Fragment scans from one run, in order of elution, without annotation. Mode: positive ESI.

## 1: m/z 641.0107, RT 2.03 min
187.008 | 23
245.935 | 17
254.929 | 17
290.902 | 20
308.995 | 21
518.002 | 19
519.991 | 21
555.015 | 20
561.964 | 17
588.716 | 16
602.018 | 70
603.043 | 38
616.046 | 31
641.002 | 100

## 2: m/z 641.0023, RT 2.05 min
290.925 | 30
389.985 | 22
432.960 | 22
451.876 | 23
501.995 | 20
537.994 | 20
553.850 | 22
561.122 | 26
579.960 | 27
591.497 | 26
602.033 | 50
602.995 | 22
603.036 | 22
641.005 | 100

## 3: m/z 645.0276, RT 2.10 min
237.981 | 41
405.145 | 39
417.812 | 30
439.974 | 29
482.830 | 59
503.005 | 43
519.486 | 32
563.005 | 73
575.267 | 34
575.470 | 46
604.194 | 36
642.006 | 100

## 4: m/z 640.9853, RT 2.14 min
140.071 | 71
191.981 | 71
227.986 | 80
260.953 | 71
313.971 | 86
317.996 | 97
351.963 | 80
385.031 | 71
407.252 | 100
455.915 | 74
500.906 | 86
562.008 | 89
602.019 | 94
638.123 | 83

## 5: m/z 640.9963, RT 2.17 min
83.050 | 19
193.974 | 17
227.981 | 27
247.075 | 17
295.000 | 24
398.163 | 17
431.177 | 24
479.845 | 21
519.992 | 19
571.258 | 18
576.862 | 20
602.015 | 53
602.058 | 22
640.993 | 100

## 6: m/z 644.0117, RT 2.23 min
148.997 | 7
276.987 | 6
277.073 | 7
329.956 | 8
336.947 | 6
338.005 | 7
413.809 | 6
455.954 | 6
495.791 | 8
517.998 | 7
522.000 | 7
602.022 | 17
641.012 | 20
644.012 | 100

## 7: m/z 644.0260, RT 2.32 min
308.043 | 38
355.908 | 29
374.995 | 32
385.922 | 32
455.192 | 32
516.962 | 28
533.252 | 26
540.017 | 39
540.731 | 31
550.923 | 35
602.014 | 79
622.023 | 40
641.010 | 100
641.515 | 36

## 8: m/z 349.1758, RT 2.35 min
114.921 | 87
136.014 | 71
140.064 | 61
193.002 | 68
217.122 | 68
245.221 | 55
247.936 | 68
248.955 | 65
329.952 | 100
338.942 | 61

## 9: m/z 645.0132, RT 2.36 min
227.991 | 23
244.922 | 37
245.946 | 37
272.953 | 29
369.337 | 30
431.838 | 26
449.376 | 32
479.794 | 30
490.751 | 24
545.814 | 26
602.027 | 38
641.502 | 76
642.010 | 34
645.018 | 100

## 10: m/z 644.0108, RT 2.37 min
268.984 | 5
292.078 | 5
393.984 | 5
417.359 | 6
423.295 | 6
444.512 | 7
517.990 | 8
572.980 | 6
573.879 | 5
602.018 | 23
637.978 | 5
640.998 | 24
642.003 | 9
644.012 | 100

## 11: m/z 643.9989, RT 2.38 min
127.993 | 20
168.031 | 16
272.871 | 18
290.931 | 15
329.723 | 16
334.968 | 15
435.978 | 16
442.873 | 16
488.964 | 18
518.006 | 24
602.012 | 72
641.004 | 100
641.511 | 22
642.005 | 17

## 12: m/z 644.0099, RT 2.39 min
148.059 | 6
208.863 | 5
209.914 | 8
238.083 | 6
252.945 | 8
373.958 | 11
382.985 | 5
513.436 | 8
570.053 | 7
581.730 | 11
640.540 | 6
641.006 | 35
641.506 | 12
644.011 | 100

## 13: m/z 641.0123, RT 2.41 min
337.152 | 43
354.242 | 80
391.911 | 70
400.898 | 50
401.908 | 67
408.022 | 70
413.985 | 43
424.853 | 43
505.695 | 48
522.995 | 43
572.894 | 46
582.011 | 100
597.087 | 76
601.787 | 46

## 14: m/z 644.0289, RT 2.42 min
204.976 | 33
228.909 | 28
288.921 | 28
393.962 | 28
402.769 | 37
457.981 | 40
460.948 | 42
538.271 | 53
602.024 | 88
613.653 | 59
617.973 | 52
639.992 | 37
641.007 | 100
641.507 | 52

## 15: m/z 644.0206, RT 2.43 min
221.032 | 19
230.896 | 18
251.923 | 17
289.994 | 14
290.886 | 18
393.964 | 28
519.311 | 18
531.554 | 15
532.093 | 18
566.829 | 13
602.016 | 51
623.746 | 19
640.999 | 100
641.496 | 31

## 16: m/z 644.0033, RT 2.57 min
148.903 | 8
202.958 | 7
256.943 | 9
371.838 | 7
374.969 | 6
407.401 | 6
501.957 | 8
503.003 | 8
519.983 | 7
554.203 | 8
602.026 | 16
637.970 | 7
641.014 | 31
644.008 | 100

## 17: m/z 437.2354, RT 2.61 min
128.119 | 7
143.057 | 6
159.013 | 6
161.025 | 5
181.008 | 5
211.093 | 6
269.998 | 5
340.049 | 7
391.842 | 5
391.980 | 8
393.220 | 6
412.334 | 9
425.836 | 6
437.242 | 100

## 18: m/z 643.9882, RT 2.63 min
147.110 | 15
166.004 | 12
291.942 | 15
314.916 | 12
376.003 | 13
429.510 | 15
474.099 | 12
486.504 | 12
572.942 | 13
573.783 | 12
582.026 | 15
602.025 | 38
640.995 | 100
641.054 | 20

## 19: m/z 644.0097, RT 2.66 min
135.001 | 5
211.913 | 5
227.956 | 5
246.922 | 7
348.981 | 5
476.000 | 4
544.611 | 8
602.028 | 11
603.024 | 6
641.003 | 33
641.507 | 7
641.679 | 5
641.727 | 11
644.016 | 100

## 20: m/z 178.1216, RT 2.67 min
102.967 | 9
119.033 | 10
119.050 | 19
144.056 | 8
146.959 | 7
153.956 | 9
155.973 | 8
159.007 | 5
178.120 | 100

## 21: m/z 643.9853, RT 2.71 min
159.005 | 13
274.911 | 14
362.822 | 12
424.745 | 15
459.980 | 19
507.837 | 12
523.482 | 18
537.999 | 13
562.049 | 14
564.499 | 13
602.022 | 28
638.970 | 12
641.004 | 100
641.499 | 20

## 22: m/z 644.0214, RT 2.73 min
185.947 | 8
400.936 | 12
449.471 | 10
449.869 | 8
504.301 | 7
521.904 | 8
554.039 | 8
558.839 | 8
574.592 | 8
602.015 | 26
623.037 | 9
641.008 | 52
641.520 | 13
644.013 | 100

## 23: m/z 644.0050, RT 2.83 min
191.962 | 6
251.081 | 5
265.954 | 9
398.914 | 6
428.854 | 6
442.207 | 6
458.013 | 6
470.884 | 6
568.115 | 8
602.025 | 14
603.031 | 7
641.006 | 29
641.496 | 13
644.010 | 100

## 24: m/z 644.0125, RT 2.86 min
215.056 | 7
231.020 | 5
258.970 | 5
273.017 | 6
455.983 | 8
524.708 | 5
562.014 | 7
580.971 | 7
592.890 | 6
602.020 | 12
641.002 | 15
641.495 | 12
642.170 | 5
644.007 | 100

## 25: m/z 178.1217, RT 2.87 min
91.050 | 12
118.917 | 8
119.046 | 17
128.948 | 5
129.053 | 7
143.971 | 8
149.011 | 9
153.935 | 12
155.976 | 11
158.957 | 5
172.953 | 5
178.120 | 100

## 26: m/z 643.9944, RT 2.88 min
229.966 | 37
270.871 | 26
327.984 | 20
336.869 | 22
350.934 | 27
363.901 | 20
368.808 | 27
433.842 | 29
451.979 | 22
476.187 | 23
602.014 | 44
603.027 | 39
628.992 | 28
641.012 | 100

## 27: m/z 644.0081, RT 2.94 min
153.016 | 9
191.172 | 8
312.985 | 7
582.012 | 6
598.763 | 7
602.015 | 11
613.998 | 8
618.058 | 8
640.940 | 7
641.005 | 32
641.266 | 6
641.510 | 12
642.006 | 8
644.011 | 100

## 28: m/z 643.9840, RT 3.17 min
143.049 | 35
352.945 | 28
357.220 | 24
362.833 | 24
455.983 | 23
493.820 | 26
508.964 | 22
518.009 | 34
545.901 | 27
602.015 | 38
602.993 | 31
624.848 | 23
641.017 | 100
641.519 | 37

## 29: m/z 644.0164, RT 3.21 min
204.971 | 9
243.927 | 8
277.914 | 10
292.987 | 8
375.148 | 12
481.348 | 10
539.023 | 7
566.947 | 9
592.084 | 14
602.022 | 11
641.021 | 8
641.355 | 11
641.510 | 9
644.012 | 100

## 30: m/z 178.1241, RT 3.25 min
119.040 | 6
119.055 | 12
134.955 | 11
136.931 | 7
154.054 | 9
167.018 | 16
178.124 | 100

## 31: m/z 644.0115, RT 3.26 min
241.082 | 9
290.927 | 10
343.378 | 8
355.212 | 16
427.015 | 10
500.971 | 8
542.001 | 10
553.557 | 8
554.356 | 9
582.012 | 18
596.390 | 8
617.960 | 13
641.004 | 23
644.010 | 100

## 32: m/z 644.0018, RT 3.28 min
123.117 | 5
176.957 | 7
219.960 | 5
222.889 | 6
246.921 | 7
313.002 | 7
405.728 | 6
434.094 | 6
510.224 | 7
602.017 | 18
615.719 | 6
641.011 | 10
641.508 | 9
644.011 | 100

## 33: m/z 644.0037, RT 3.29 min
214.943 | 6
258.931 | 6
347.026 | 5
355.005 | 5
356.897 | 5
372.881 | 7
390.803 | 7
435.992 | 6
479.966 | 5
564.293 | 6
602.017 | 6
641.002 | 34
641.499 | 8
644.012 | 100

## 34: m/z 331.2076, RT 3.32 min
117.997 | 7
119.005 | 6
135.001 | 6
136.930 | 5
164.095 | 6
166.984 | 5
176.972 | 6
185.050 | 6
191.035 | 9
201.159 | 6
210.899 | 6
227.192 | 5
329.190 | 24
331.211 | 100

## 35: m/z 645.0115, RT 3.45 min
204.982 | 56
209.032 | 60
223.940 | 42
322.838 | 44
323.083 | 44
363.018 | 62
478.004 | 46
492.974 | 52
526.343 | 68
622.022 | 44
623.141 | 48
641.516 | 100
642.010 | 58
643.021 | 72

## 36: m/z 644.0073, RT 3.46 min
200.002 | 14
227.918 | 6
231.871 | 9
250.995 | 7
328.937 | 6
348.962 | 7
472.799 | 6
478.977 | 6
539.854 | 6
561.767 | 8
602.022 | 8
641.010 | 24
641.498 | 18
644.012 | 100

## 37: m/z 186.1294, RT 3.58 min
75.027 | 11
84.959 | 15
107.055 | 8
112.986 | 8
127.093 | 8
140.994 | 9
142.967 | 10
145.106 | 8
162.863 | 8
163.113 | 100
163.934 | 8
179.985 | 9
181.126 | 30
186.131 | 25

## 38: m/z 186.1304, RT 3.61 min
84.959 | 9
101.986 | 9
105.934 | 9
117.981 | 8
127.091 | 16
144.990 | 16
145.103 | 15
162.902 | 11
163.114 | 100
179.982 | 12
181.124 | 14
181.950 | 13
182.957 | 11
186.128 | 22

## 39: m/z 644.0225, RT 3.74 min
136.006 | 72
175.952 | 75
207.027 | 100
222.010 | 83
229.926 | 67
369.900 | 75
400.825 | 60
455.424 | 65
542.074 | 95
583.116 | 78
597.105 | 67
600.013 | 67
602.020 | 67
641.001 | 87

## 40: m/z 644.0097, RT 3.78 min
206.990 | 11
269.936 | 12
275.076 | 10
305.117 | 12
313.044 | 9
393.966 | 10
418.138 | 9
444.007 | 10
518.004 | 10
537.030 | 11
599.934 | 10
602.019 | 15
640.022 | 9
644.016 | 100

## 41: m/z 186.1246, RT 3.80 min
75.024 | 8
81.060 | 8
84.956 | 7
89.043 | 9
117.069 | 7
127.086 | 11
145.105 | 7
158.038 | 8
161.969 | 8
163.113 | 100
164.113 | 8
181.016 | 10
181.125 | 33
181.953 | 15

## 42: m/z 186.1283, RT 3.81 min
97.044 | 9
112.122 | 8
143.999 | 9
145.106 | 13
162.992 | 10
163.114 | 100
163.937 | 9
163.968 | 10
165.120 | 12
168.169 | 9
180.983 | 9
181.123 | 33
181.949 | 18
186.130 | 28

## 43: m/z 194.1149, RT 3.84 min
74.930 | 7
89.058 | 8
107.959 | 7
125.964 | 6
135.012 | 10
135.045 | 9
137.092 | 11
172.992 | 14
175.933 | 8
194.115 | 100

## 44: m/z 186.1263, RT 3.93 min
89.042 | 5
93.037 | 15
97.990 | 5
99.060 | 5
118.940 | 5
127.091 | 11
129.039 | 6
145.106 | 11
163.114 | 100
164.117 | 5
169.086 | 6
181.124 | 39
182.126 | 7
186.126 | 14

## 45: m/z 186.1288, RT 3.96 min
98.986 | 5
118.944 | 5
121.101 | 7
127.098 | 15
142.164 | 7
144.992 | 6
145.100 | 5
155.974 | 5
163.113 | 100
163.970 | 7
164.114 | 5
181.126 | 41
181.987 | 5
186.132 | 26

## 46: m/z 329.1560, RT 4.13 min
123.080 | 8
131.071 | 7
146.011 | 7
212.895 | 7
221.136 | 7
227.189 | 9
275.195 | 8
281.843 | 7
286.278 | 12
293.195 | 9
298.007 | 7
308.989 | 8
323.017 | 7
329.157 | 100

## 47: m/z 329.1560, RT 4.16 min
125.093 | 12
136.925 | 6
177.112 | 7
192.999 | 9
194.986 | 7
204.885 | 8
210.934 | 6
266.989 | 7
282.880 | 6
283.150 | 8
303.072 | 9
307.063 | 6
323.020 | 6
329.157 | 100

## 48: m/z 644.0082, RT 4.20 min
213.943 | 9
219.002 | 8
238.984 | 10
318.164 | 8
505.541 | 10
535.012 | 7
561.996 | 11
564.929 | 7
574.057 | 7
574.328 | 11
580.961 | 8
605.771 | 7
633.543 | 8
644.008 | 100

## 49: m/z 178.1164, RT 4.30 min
83.060 | 24
91.051 | 27
119.047 | 100
134.014 | 20
136.091 | 27
158.969 | 31
159.006 | 29
175.069 | 32

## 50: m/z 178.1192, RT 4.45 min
91.055 | 4
115.998 | 10
119.050 | 11
178.122 | 100

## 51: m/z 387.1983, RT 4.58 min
95.083 | 6
131.002 | 7
152.937 | 7
168.980 | 8
197.133 | 6
206.007 | 7
211.158 | 10
229.151 | 9
251.074 | 7
292.939 | 6
337.194 | 6
342.206 | 6
369.069 | 6
387.196 | 100

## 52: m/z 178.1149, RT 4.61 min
91.053 | 98
119.050 | 100
121.060 | 20
146.952 | 26
148.091 | 27
158.999 | 20

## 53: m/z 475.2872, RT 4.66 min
156.984 | 7
192.996 | 5
205.033 | 7
224.937 | 7
298.994 | 6
354.277 | 5
398.170 | 9
402.022 | 6
432.949 | 6
434.955 | 6
454.998 | 5
475.290 | 100

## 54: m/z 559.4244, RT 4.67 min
87.042 | 34
115.961 | 21
117.091 | 100
133.070 | 27
204.033 | 25
241.076 | 28
249.024 | 22
291.227 | 33
298.986 | 34
483.353 | 24
514.939 | 26
541.353 | 25
541.399 | 56
559.419 | 43

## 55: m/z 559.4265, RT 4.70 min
117.090 | 100
175.129 | 32
277.158 | 13
281.026 | 12
309.236 | 12
412.326 | 14
450.980 | 12
465.334 | 19
495.043 | 12
506.995 | 24
541.390 | 65
542.399 | 20
551.769 | 20
559.427 | 33

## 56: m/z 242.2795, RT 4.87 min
102.020 | 10
156.961 | 6
165.122 | 8
170.039 | 11
185.000 | 9
201.058 | 8
205.010 | 9
222.899 | 8
223.169 | 11
238.061 | 6
240.282 | 7
242.283 | 100

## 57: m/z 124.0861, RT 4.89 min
83.059 | 9
124.086 | 100

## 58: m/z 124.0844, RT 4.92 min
96.045 | 5
113.964 | 6
124.085 | 100

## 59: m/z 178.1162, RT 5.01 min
97.992 | 5
119.048 | 10
140.066 | 6
149.011 | 6
159.015 | 6
178.120 | 100

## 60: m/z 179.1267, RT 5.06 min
91.053 | 79
118.047 | 24
119.049 | 100
136.070 | 29
140.998 | 24

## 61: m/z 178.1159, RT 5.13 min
91.052 | 28
119.049 | 100
119.090 | 46
136.089 | 37
140.995 | 46
159.008 | 79

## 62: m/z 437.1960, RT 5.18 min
89.058 | 91
91.055 | 81
99.986 | 91
125.031 | 87
191.999 | 87
194.999 | 53
203.131 | 66
269.043 | 59
294.961 | 81
332.921 | 100
335.788 | 69
346.227 | 62
415.244 | 72
433.181 | 56

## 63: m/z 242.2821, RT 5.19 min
84.088 | 4
85.102 | 18
97.989 | 6
207.078 | 4
218.954 | 4
233.037 | 6
242.283 | 100

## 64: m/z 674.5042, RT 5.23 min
117.094 | 12
168.033 | 13
176.138 | 11
210.899 | 10
233.175 | 24
293.237 | 10
378.144 | 20
382.163 | 14
398.088 | 10
438.814 | 12
522.986 | 10
591.010 | 14
672.901 | 9
674.512 | 100

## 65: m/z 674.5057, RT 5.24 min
117.092 | 56
173.112 | 9
175.133 | 20
233.175 | 32
251.186 | 9
349.254 | 10
383.212 | 10
416.976 | 13
483.088 | 12
574.209 | 11
657.266 | 10
657.473 | 36
668.042 | 13
674.512 | 100

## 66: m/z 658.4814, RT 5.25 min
117.090 | 100
157.123 | 9
175.130 | 16
176.134 | 9
233.176 | 21
234.176 | 10
291.215 | 29
309.223 | 10
319.011 | 9
333.233 | 10
407.306 | 9
493.288 | 9
537.212 | 9
658.480 | 26

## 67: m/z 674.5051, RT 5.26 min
99.086 | 22
117.088 | 45
157.119 | 19
161.003 | 13
175.028 | 15
175.135 | 74
350.257 | 14
399.179 | 17
426.311 | 14
526.072 | 14
593.563 | 13
632.033 | 19
657.476 | 32
674.510 | 100

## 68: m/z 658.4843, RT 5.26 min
80.947 | 10
115.073 | 10
117.056 | 10
117.091 | 100
118.093 | 9
135.097 | 9
175.131 | 50
176.134 | 17
212.039 | 13
233.175 | 33
234.167 | 10
291.220 | 32
407.297 | 15
595.300 | 9

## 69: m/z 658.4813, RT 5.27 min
116.083 | 7
117.090 | 100
118.094 | 9
175.130 | 81
233.174 | 70
291.212 | 19
349.254 | 15
349.283 | 7
367.254 | 10
407.297 | 7
426.248 | 6
564.987 | 6
656.601 | 6
658.486 | 10

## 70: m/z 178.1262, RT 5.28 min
86.974 | 20
91.055 | 100
98.059 | 27
119.033 | 40
119.049 | 52
167.025 | 62

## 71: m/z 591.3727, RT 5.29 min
203.128 | 6
233.021 | 5
264.168 | 4
283.073 | 6
398.770 | 5
413.982 | 4
453.292 | 4
477.297 | 7
527.173 | 4
545.370 | 9
563.617 | 5
570.624 | 7
581.617 | 4
591.373 | 100

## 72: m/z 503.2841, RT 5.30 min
136.919 | 8
179.017 | 9
223.148 | 6
277.215 | 6
281.135 | 8
354.228 | 15
361.206 | 6
390.335 | 10
399.257 | 8
438.812 | 6
458.170 | 9
459.118 | 10
462.992 | 10
503.287 | 100

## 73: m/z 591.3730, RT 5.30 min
175.951 | 10
268.967 | 6
297.054 | 6
299.126 | 7
351.131 | 7
396.965 | 8
439.718 | 7
444.945 | 7
445.275 | 6
462.897 | 6
494.219 | 7
517.028 | 7
526.269 | 6
591.369 | 100

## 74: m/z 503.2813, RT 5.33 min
158.968 | 4
202.030 | 4
239.202 | 2
254.030 | 2
261.226 | 3
286.954 | 4
315.014 | 2
404.988 | 2
457.279 | 13
458.017 | 5
459.277 | 2
462.008 | 2
483.297 | 3
503.282 | 100

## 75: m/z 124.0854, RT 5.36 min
123.042 | 5
123.091 | 12
123.949 | 5
124.039 | 9
124.061 | 4
124.086 | 100

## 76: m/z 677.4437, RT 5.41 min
102.097 | 9
175.132 | 8
199.979 | 7
213.171 | 6
269.925 | 6
273.009 | 9
399.281 | 8
499.297 | 7
500.981 | 6
523.099 | 7
623.874 | 8
669.034 | 8
674.505 | 9
677.447 | 100

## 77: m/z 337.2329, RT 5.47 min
139.034 | 7
172.132 | 10
188.133 | 5
207.070 | 7
216.986 | 13
234.939 | 6
281.844 | 6
293.954 | 10
319.285 | 7
320.224 | 6
328.122 | 7
335.164 | 5
335.201 | 14
337.233 | 100

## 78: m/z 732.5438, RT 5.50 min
117.088 | 13
265.314 | 18
302.909 | 19
334.935 | 14
337.232 | 14
353.432 | 15
384.268 | 16
407.290 | 14
539.822 | 15
563.380 | 14
649.547 | 17
682.894 | 17
708.949 | 14
732.539 | 100

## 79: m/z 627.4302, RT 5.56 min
87.038 | 17
117.091 | 9
145.085 | 10
246.910 | 10
268.985 | 8
281.102 | 12
289.938 | 8
478.987 | 8
531.136 | 7
542.013 | 16
623.035 | 7
624.036 | 100
625.020 | 17
625.232 | 11

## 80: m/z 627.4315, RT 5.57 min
87.042 | 13
117.091 | 9
175.137 | 20
203.963 | 5
211.931 | 5
281.099 | 13
285.945 | 10
331.949 | 4
351.964 | 4
542.011 | 6
563.116 | 5
624.033 | 100
625.032 | 17
625.238 | 7

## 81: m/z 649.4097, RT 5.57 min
278.872 | 6
279.230 | 6
323.257 | 5
331.242 | 7
342.423 | 5
429.301 | 6
444.729 | 5
588.063 | 5
603.393 | 14
605.406 | 5
629.453 | 5
631.314 | 5
647.237 | 6
649.413 | 100

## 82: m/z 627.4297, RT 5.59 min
117.085 | 8
125.987 | 8
242.936 | 9
270.088 | 10
271.934 | 9
275.934 | 9
353.946 | 8
417.824 | 8
418.977 | 10
445.128 | 11
586.746 | 8
622.051 | 11
624.039 | 100
625.051 | 42

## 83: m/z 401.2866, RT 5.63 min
95.018 | 10
115.957 | 11
133.969 | 14
161.096 | 10
174.059 | 10
178.887 | 10
343.218 | 10
346.991 | 13
349.013 | 11
367.001 | 28
376.974 | 11
378.017 | 11
399.254 | 10
401.282 | 100

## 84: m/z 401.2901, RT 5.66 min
140.996 | 7
175.971 | 10
183.138 | 8
276.008 | 7
295.977 | 7
314.953 | 7
361.137 | 11
373.873 | 13
373.964 | 8
376.987 | 10
395.478 | 8
397.954 | 7
399.266 | 17
401.290 | 100

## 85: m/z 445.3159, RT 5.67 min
122.990 | 8
141.162 | 6
177.019 | 8
179.001 | 8
201.992 | 11
314.003 | 5
358.965 | 8
360.028 | 6
445.314 | 100

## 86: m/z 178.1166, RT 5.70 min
119.048 | 100
119.108 | 37
120.051 | 91
134.012 | 30

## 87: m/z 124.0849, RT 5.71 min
90.949 | 6
113.964 | 10
124.086 | 100

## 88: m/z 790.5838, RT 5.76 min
118.090 | 18
156.137 | 19
179.107 | 24
331.144 | 17
357.211 | 18
397.044 | 24
445.890 | 23
478.992 | 27
498.882 | 17
574.273 | 18
705.045 | 22
750.098 | 17
773.566 | 67
790.580 | 100

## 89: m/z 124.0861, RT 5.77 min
123.051 | 6
123.089 | 20
123.858 | 6
123.918 | 5
124.022 | 7
124.043 | 9
124.086 | 100

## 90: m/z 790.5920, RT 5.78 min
117.093 | 33
121.012 | 19
232.951 | 19
369.245 | 18
445.271 | 19
485.188 | 14
578.724 | 10
669.449 | 13
677.940 | 14
704.963 | 13
737.511 | 12
744.177 | 10
774.215 | 16
790.593 | 100

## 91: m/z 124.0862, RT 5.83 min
123.092 | 17
124.037 | 19
124.064 | 5
124.086 | 100

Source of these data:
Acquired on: maXis
Study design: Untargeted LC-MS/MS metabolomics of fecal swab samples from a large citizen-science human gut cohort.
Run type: blank
Study: AmericanGut3K dataset
